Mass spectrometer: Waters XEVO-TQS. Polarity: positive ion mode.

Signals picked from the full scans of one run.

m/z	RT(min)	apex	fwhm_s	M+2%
261.072	0.76	9.0e7	3	-
261.008	0.76	8.8e7	3	-
261.136	0.76	8.6e7	3	-
349.159	0.76	8.4e7	3	-
348.967	0.76	8.2e7	3	-
349.095	0.76	8.0e7	3	-
348.903	0.76	7.7e7	3	-
349.031	0.76	7.6e7	4	-
349.223	0.76	7.3e7	3	-
349.287	0.76	7.2e7	3	-
348.839	0.76	7.1e7	3	-
348.775	0.76	6.4e7	3	-
393.073	0.76	6.3e7	3	-
348.711	0.76	6.3e7	3	-
393.137	0.76	6.2e7	3	-
349.351	0.76	6.2e7	3	-
393.201	0.76	6.2e7	4	-
393.009	0.76	6.0e7	3	-
393.265	0.76	6.0e7	3	-
349.415	0.76	6.0e7	3	-
348.647	0.76	5.9e7	3	-
392.945	0.76	5.7e7	3	-
180.983	0.80	4.7e7	14	-
181.047	0.80	4.5e7	14	-
180.791	0.80	4.3e7	14	-
180.855	0.80	4.2e7	16	-
180.663	0.80	3.7e7	13	-
179.126	0.82	6.4e7	12	-
179.062	0.82	5.9e7	13	-
178.934	0.82	5.6e7	12	-
178.998	0.82	5.6e7	12	-
178.870	0.82	5.4e7	13	-
179.190	0.82	5.3e7	12	-
179.254	0.82	4.9e7	13	-
181.111	0.82	4.7e7	13	-
180.919	0.82	4.5e7	13	-
181.175	0.82	4.5e7	13	-
178.678	0.82	4.4e7	12	-
179.318	0.82	4.2e7	12	-
181.239	0.82	3.7e7	15	-
